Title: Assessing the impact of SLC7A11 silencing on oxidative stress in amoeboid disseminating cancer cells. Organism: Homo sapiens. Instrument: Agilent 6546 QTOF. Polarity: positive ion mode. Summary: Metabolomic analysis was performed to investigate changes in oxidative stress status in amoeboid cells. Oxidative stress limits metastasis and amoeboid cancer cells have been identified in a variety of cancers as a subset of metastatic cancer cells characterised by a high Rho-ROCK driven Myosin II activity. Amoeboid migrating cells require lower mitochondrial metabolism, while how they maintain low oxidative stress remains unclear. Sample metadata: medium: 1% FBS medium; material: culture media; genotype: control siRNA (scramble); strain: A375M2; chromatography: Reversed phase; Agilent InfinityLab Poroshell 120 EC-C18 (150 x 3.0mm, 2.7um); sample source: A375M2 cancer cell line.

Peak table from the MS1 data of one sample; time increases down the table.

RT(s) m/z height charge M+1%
612 352.060 4.1e4 1 16
612 217.062 4.0e4 - -
612 527.121 3.3e4 1 26
612 220.041 2.6e4 - -
612 180.035 2.4e4 - -
612 203.080 1.9e4 - -
612 962.131 1.9e4 - -
612 382.599 1.8e4 2 49
612 176.068 1.7e4 - -
612 202.030 1.6e4 - -
612 763.189 1.6e4 - -
612 231.041 1.5e4 - -
612 808.153 1.5e4 1 45
612 426.127 1.5e4 - -
612 130.048 1.4e4 - -
612 267.075 1.3e4 - -
612 984.112 1.2e4 - -
612 635.148 1.2e4 1 33
612 806.205 1.2e4 1 31
612 116.069 1.2e4 - -
612 122.026 1.2e4 - -
612 979.102 1.1e4 1 67
612 303.050 1.0e4 - -
612 533.212 1.0e4 - -
612 367.063 1.0e4 - -
612 454.125 9.0e3 - -
612 289.098 8.1e3 - -
612 406.277 8.0e3 - -
612 508.526 8.0e3 - -
612 940.152 7.6e3 - -
612 358.075 7.6e3 - -
612 185.069 7.6e3 - -
612 189.068 7.5e3 - -
612 295.072 7.4e3 - -
612 142.031 7.3e3 - -
612 824.113 6.8e3 - -
612 487.115 6.7e3 - -
612 182.050 6.6e3 - -
612 309.076 6.5e3 - -
612 1016.043 6.1e3 - -
613 202.082 2.5e4 - -
613 802.137 2.5e4 1 39
613 401.572 2.3e4 2 36
613 643.103 1.6e4 1 38
613 318.162 1.5e4 - -
613 180.061 1.1e4 - -
613 1000.078 1.1e4 1 49
613 575.124 1.1e4 1 31
613 629.308 1.1e4 1 39
613 583.287 9.0e3 - -
613 429.093 8.4e3 - -
613 627.125 8.3e3 1 45
613 337.050 7.8e3 - -
613 609.384 7.2e3 - -
614 180.100 2.8e4 - -
614 302.063 1.4e4 - -
614 1154.059 9.2e3 - -
614 144.064 7.3e3 - -
614 162.089 6.4e3 - -
615 978.099 2.8e4 - -
615 113.022 1.9e4 - -
615 593.174 1.5e4 - -
615 372.149 7.5e3 - -
615 336.120 6.4e3 - -
616 183.147 5.0e4 - -
616 141.101 4.0e4 - -
616 807.374 2.5e4 1 41
616 455.079 1.6e4 - -
616 697.354 1.5e4 1 32
616 110.974 1.5e4 - -
616 765.144 9.3e3 - -
616 477.062 8.0e3 - -
616 100.074 7.5e3 - -
616 249.088 7.4e3 - -
616 141.137 6.9e3 - -
616 963.133 6.9e3 1 79
616 211.441 6.5e3 - -
617 727.196 3.1e4 1 33
617 535.259 2.8e4 1 40
617 835.365 2.7e4 1 42
617 579.232 2.5e4 - -
617 557.244 2.2e4 1 33
617 114.054 2.0e4 - -
617 141.064 1.9e4 - -
617 325.122 1.8e4 1 32
617 647.018 1.8e4 1 26
617 573.216 1.6e4 1 31
617 749.175 1.5e4 - -
617 829.354 1.5e4 1 52
617 851.336 1.4e4 1 43
617 211.403 1.2e4 - -
617 509.003 1.0e4 - -
617 317.085 9.9e3 - -
617 156.091 9.9e3 - -
617 857.353 9.8e3 - -
617 100.038 9.6e3 - -
617 211.421 8.8e3 - -
617 137.070 8.6e3 - -
617 771.158 8.2e3 - -
617 765.247 7.2e3 - -
